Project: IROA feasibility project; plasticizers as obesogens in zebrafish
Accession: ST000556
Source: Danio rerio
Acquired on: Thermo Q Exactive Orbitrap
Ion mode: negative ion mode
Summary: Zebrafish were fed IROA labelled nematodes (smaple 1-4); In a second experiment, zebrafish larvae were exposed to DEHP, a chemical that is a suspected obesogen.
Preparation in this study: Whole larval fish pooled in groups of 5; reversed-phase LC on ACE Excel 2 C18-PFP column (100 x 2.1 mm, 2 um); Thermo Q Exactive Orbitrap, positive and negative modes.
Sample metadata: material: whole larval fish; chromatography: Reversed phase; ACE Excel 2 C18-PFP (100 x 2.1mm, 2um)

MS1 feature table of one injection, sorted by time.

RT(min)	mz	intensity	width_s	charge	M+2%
13.90	387.098	2.9e4	3	-	-
13.91	243.196	2.2e4	3	-	-
13.91	297.244	1.0e5	3	1	-
13.91	313.239	2.8e4	3	1	-
13.92	269.213	2.5e4	3	1	-
13.92	381.232	3.4e4	3	1	-
13.93	339.199	4.8e4	15	1	-
13.93	233.155	3.3e4	3	-	-
13.93	319.228	2.1e4	3	-	-
13.94	92.025	5.5e4	12	-	-
13.96	271.228	3.8e4	3	1	-
13.97	257.131	7.7e4	3	1	31
13.99	112.998	5.7e4	4	-	-
13.99	425.257	2.1e4	3	1	-
13.99	307.194	2.6e4	3	-	-
13.99	241.180	1.8e4	3	-	-
14.01	291.159	4.0e4	3	1	-
14.01	588.895	2.4e4	117	-	-
14.03	269.213	3.0e4	3	1	-
14.05	343.228	2.2e4	2	-	-
14.07	207.139	1.9e4	3	-	-
14.08	112.998	5.0e4	2	-	-
14.09	104.954	8.0e4	219	-	-
14.11	92.025	5.8e4	2	-	-
14.11	93.008	3.3e4	12	-	-
14.13	247.171	4.6e4	2	1	-
14.15	92.025	5.7e4	5	-	-
14.15	361.205	8.2e4	3	1	5
14.15	120.996	5.8e4	3	-	-
14.16	299.260	6.2e4	5	1	-
14.16	269.212	3.0e4	3	1	-
14.19	271.228	7.3e4	3	1	-
14.20	112.998	5.6e4	3	-	-
14.23	265.127	2.6e4	2	1	-
14.27	239.059	5.9e4	30	-	-
14.27	339.199	2.8e4	7	1	-
14.27	351.221	2.2e4	3	1	-
14.30	92.025	6.1e4	8	-	-
14.31	112.998	5.1e4	3	-	-
14.31	269.212	3.1e4	3	1	-
14.35	299.259	1.1e5	3	1	-
14.44	92.007	6.9e4	25	-	-
14.45	367.247	4.2e4	3	1	-
14.47	321.209	2.9e4	4	1	-
14.48	92.025	6.1e4	12	-	-
14.49	90.998	2.1e4	7	-	-
14.50	286.943	4.5e4	3	1	95
14.50	93.008	3.3e4	50	-	-
14.52	269.212	3.1e4	3	1	-
14.52	305.176	2.1e4	10	1	-
14.54	112.989	3.9e4	1	-	-
14.55	249.186	3.7e4	3	1	-
14.55	146.924	2.0e4	109	-	-
14.58	367.247	3.4e4	3	1	-
14.60	295.228	3.8e4	3	1	-
14.60	277.145	6.4e4	3	1	-
14.61	92.025	6.3e4	2	-	-
14.64	459.164	2.2e4	4	1	-
14.65	146.939	1.5e5	294	-	-
14.67	92.025	5.6e4	3	-	-
14.68	112.989	6.0e4	3	-	-
14.68	297.244	3.9e4	8	1	-
14.69	92.025	5.7e4	1	-	-
14.70	89.024	2.5e4	51	-	-
14.71	258.916	2.6e4	272	-	-
14.72	299.260	8.0e4	3	1	-
14.74	92.025	6.1e4	3	-	-
14.74	747.571	3.0e4	109	-	-
14.74	90.998	2.1e4	11	-	-
14.77	297.186	2.6e4	3	1	-
14.78	102.949	2.6e4	261	-	-
14.81	269.212	3.3e4	3	1	-
14.81	211.046	2.3e4	3	-	-
14.81	497.092	4.8e4	3	1	60
14.82	241.055	1.1e5	3	1	-
14.82	507.122	3.7e4	3	1	33
14.82	166.040	3.0e4	3	1	-
14.82	167.038	2.5e4	3	-	-
14.82	91.022	1.8e4	8	-	-
14.82	224.027	2.8e4	3	-	-
14.82	285.065	2.6e4	3	1	-
14.83	345.185	5.5e4	3	1	-
14.84	311.201	7.0e4	3	1	-
14.86	297.244	2.4e4	3	1	-
14.88	299.260	3.2e4	3	1	-
14.89	90.999	1.9e4	5	-	-
14.90	112.998	5.0e4	6	-	-
14.91	112.979	1.8e4	1	-	-
14.92	739.510	4.4e4	28	-	-
14.93	170.871	4.3e4	126	-	-
14.95	249.149	3.6e4	3	1	-
14.96	297.244	6.1e4	3	1	-
14.97	481.105	1.8e4	8	-	-
14.97	162.839	5.3e4	104	-	-
14.99	738.510	1.0e5	26	-	-
14.99	851.564	4.7e4	79	-	-
14.99	172.868	2.6e4	116	-	-
15.00	160.842	5.3e4	122	-	-
15.01	90.999	1.9e4	26	-	-
15.03	741.058	2.1e4	3	1	-
15.03	758.049	4.3e4	2	1	27
15.04	746.512	8.1e4	27	1	-
15.05	850.563	8.5e4	74	-	-
15.05	339.291	1.9e4	3	1	-
15.09	271.228	7.5e4	3	1	-
15.09	297.244	6.0e4	3	1	-
15.09	299.260	2.6e4	3	1	-
15.09	92.025	7.9e4	22	-	-
15.09	112.998	4.7e4	1	-	-
15.13	269.212	5.2e4	3	1	-
15.14	92.025	7.7e4	2	-	-
15.17	92.025	8.9e4	1	-	-
15.18	344.280	3.0e4	3	1	-
15.20	92.025	8.2e4	3	-	-
15.20	264.161	2.5e4	4	-	-
15.21	764.524	4.9e4	31	-	-
15.22	92.007	6.2e4	6	-	-
15.22	92.928	2.6e4	184	-	-
15.22	136.909	2.5e4	121	-	-
15.23	297.244	2.0e4	3	1	-
15.24	611.160	5.3e4	4	1	18
15.24	126.881	2.4e4	104	-	-
15.25	112.989	5.2e4	2	-	-
15.25	765.527	2.7e4	27	-	-
15.29	180.900	3.7e4	168	-	-
15.30	92.007	6.0e4	3	-	-
15.30	93.007	2.8e4	98	-	-
15.31	92.025	8.9e4	6	-	-
15.32	92.007	6.0e4	16	-	-
15.32	299.260	2.1e4	3	1	-
15.38	773.531	2.1e4	20	-	-
15.39	220.853	2.5e4	105	-	-
15.40	856.607	3.3e4	160	-	-
15.44	220.147	5.3e4	3	1	-
15.45	772.526	3.8e4	24	-	-
15.47	774.525	3.7e4	56	-	-
15.48	83.024	6.7e4	111	-	-
15.50	92.025	1.0e5	16	-	-
15.59	830.594	3.8e4	169	-	-
15.59	857.681	2.0e4	150	-	-
15.60	92.025	9.3e4	2	-	-
15.61	92.007	5.5e4	5	-	-
15.64	92.025	9.4e4	2	-	-
15.65	112.979	2.2e4	2	-	-
15.67	241.055	1.1e5	3	1	-
15.67	91.022	7.0e4	3	-	-
15.67	571.111	4.3e4	3	1	76
15.67	297.047	3.7e4	4	1	16
15.67	224.027	2.7e4	3	-	-
15.67	581.138	8.0e4	3	1	34
15.67	285.065	2.3e4	3	-	-
15.68	92.025	1.1e5	2	-	-
15.73	92.007	5.9e4	6	-	-
15.79	800.545	5.3e4	95	-	-
15.79	295.189	3.4e4	3	1	-
15.79	227.202	1.1e5	3	1	-
15.79	163.063	2.6e4	3	-	-
15.81	92.007	5.8e4	14	-	-
15.85	92.025	9.6e4	3	-	-
15.85	500.213	1.8e4	138	-	-
15.90	925.383	1.9e4	46	-	-
15.91	831.593	2.0e4	158	-	-
15.92	92.025	9.3e4	5	-	-
15.93	494.912	2.2e4	129	-	-
15.96	774.534	2.5e4	2	-	-
15.96	416.894	2.1e4	121	-	-
15.98	457.184	6.3e4	5	1	-
16.03	83.036	2.0e4	72	-	-
16.03	92.025	9.9e4	2	-	-
16.05	764.524	1.9e4	22	-	-
16.06	92.007	5.6e4	5	-	-
16.07	375.274	2.3e4	4	-	-
16.07	253.217	6.6e4	3	1	-
16.07	365.246	3.6e4	3	1	33
16.07	774.534	2.8e4	26	-	-
16.08	92.025	1.0e5	4	-	-
16.18	92.025	1.1e5	4	1	-
16.18	386.197	5.7e4	3	1	-
16.21	122.036	2.3e4	2	-	-
16.21	108.020	2.1e4	3	-	-
16.21	523.155	3.6e4	5	-	-
16.22	279.233	4.5e4	3	1	-
16.22	525.152	1.8e4	5	-	-
16.24	92.025	9.0e4	3	-	-
16.24	288.859	2.1e4	1	-	-
16.25	825.547	7.5e4	20	-	-
16.25	801.545	2.5e4	98	-	-
16.27	92.025	9.7e4	1	-	-
16.33	109.041	5.6e4	16	-	-
16.33	283.263	1.1e5	9	1	-
16.35	351.252	2.3e4	7	-	-
16.36	92.025	1.2e5	5	-	-
16.37	110.036	3.6e4	20	-	-
16.37	136.051	3.0e4	3	-	-
16.37	163.063	3.0e4	5	-	-
16.37	124.051	2.3e4	18	-	-
16.37	297.244	1.9e4	4	-	-
16.42	92.007	5.5e4	23	-	-
16.46	92.025	1.0e5	3	-	-
16.47	774.526	1.9e4	27	-	-
